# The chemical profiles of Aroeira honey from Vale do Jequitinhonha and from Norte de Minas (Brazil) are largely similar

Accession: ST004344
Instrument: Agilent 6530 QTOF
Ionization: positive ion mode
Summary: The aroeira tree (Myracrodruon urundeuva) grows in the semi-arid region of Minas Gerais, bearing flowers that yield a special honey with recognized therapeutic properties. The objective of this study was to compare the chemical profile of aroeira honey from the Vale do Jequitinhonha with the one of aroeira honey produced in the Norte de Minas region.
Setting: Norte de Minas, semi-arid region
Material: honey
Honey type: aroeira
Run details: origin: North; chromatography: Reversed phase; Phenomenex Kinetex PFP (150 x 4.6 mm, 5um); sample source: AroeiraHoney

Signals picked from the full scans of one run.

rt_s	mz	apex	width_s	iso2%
70	252.830	2.5e3	2	-
70	105.935	2.1e3	3	-
70	108.915	1.8e3	2	-
70	302.147	1.7e3	7	-
70	508.828	1.6e3	2	-
70	414.269	1.3e3	4	-
71	165.902	2.5e3	6	-
71	195.912	1.3e3	4	-
71	924.013	9.9e2	13	-
71	371.315	1.6e3	18	-
71	105.034	1.6e3	10	-
71	166.900	9.9e2	3	-
71	187.876	9.8e2	5	-
72	150.027	4.4e3	8	-
72	273.184	1.5e3	11	-
73	391.284	4.5e3	55	-
73	127.039	3.0e3	27	-
73	115.039	1.4e3	10	-
74	419.315	2.0e3	21	-
74	240.943	1.8e3	7	-
74	118.919	1.6e3	3	-
74	279.160	2.4e3	28	-
75	122.096	1.5e3	15	-
75	297.242	1.2e3	6	-
75	127.072	1.0e3	7	-
75	447.350	1.0e3	17	-
76	129.054	1.2e3	22	-
76	250.087	1.7e3	9	-
76	152.056	1.2e3	15	-
76	134.942	1.1e3	18	-
77	392.288	1.4e3	13	-
77	114.066	9.9e2	4	-
77	353.302	1.0e3	7	-
78	179.070	1.2e3	8	-
78	109.101	1.1e3	21	-
79	111.045	1.4e3	62	-
79	414.267	1.1e3	9	-
79	145.050	9.7e2	11	-
80	142.906	1.2e3	20	-
81	167.034	1.9e3	37	-
85	240.942	2.1e3	20	-
85	152.980	1.5e3	21	-
85	544.415	1.1e3	4	-
86	244.941	1.5e3	20	-
86	234.149	1.1e3	18	-
87	116.931	1.6e3	18	-
87	232.133	2.2e3	41	-
88	382.147	9.6e2	6	-
89	203.053	3.7e3	41	-
90	140.957	1.9e3	42	-
90	271.205	1.0e3	10	-
91	242.944	4.5e3	64	-
92	441.800	1.2e3	15	-
93	141.004	9.8e2	20	-
93	140.955	2.2e3	3	-
93	134.941	1.3e3	12	-
94	152.903	1.8e3	44	-
95	122.967	1.8e3	22	-
95	240.943	2.3e3	43	-
95	419.316	1.9e3	16	-
96	126.966	1.1e3	12	-
97	104.009	1.3e3	38	-
97	392.289	1.3e3	22	-
97	106.974	1.1e3	4	-
97	353.303	1.1e3	18	-
100	381.145	2.8e3	50	-
100	110.071	2.3e3	9	-
102	241.945	1.9e3	49	-
103	140.958	1.9e3	3	-
103	149.058	1.6e3	4	-
103	120.907	1.0e3	17	-
103	273.186	9.9e2	3	-
104	414.270	1.3e3	31	-
106	152.980	1.6e3	33	-
107	122.097	3.7e3	3	-
107	122.967	2.2e3	12	-
107	109.944	1.8e3	4	-
107	125.928	1.8e3	3	-
107	135.117	1.2e3	5	-
107	315.156	1.2e3	4	-
107	124.040	1.2e3	3	-
107	121.029	3.2e3	10	-
108	113.060	1.1e3	7	-
108	105.035	1.1e3	25	-
108	235.165	1.1e3	4	-
108	271.260	9.8e2	4	-
109	109.101	1.3e3	23	-
110	250.086	1.3e3	14	-
110	193.931	1.1e3	14	-
110	137.132	9.7e2	13	-
111	244.942	1.9e3	42	-
111	371.314	1.2e3	4	-
111	142.905	1.1e3	14	-
112	381.148	2.1e3	6	-
114	116.931	1.5e3	15	-
116	138.964	3.5e3	48	-
117	414.273	1.1e3	4	-
118	118.919	4.4e3	42	-
118	110.976	1.8e3	21	-
118	112.956	1.4e3	8	-
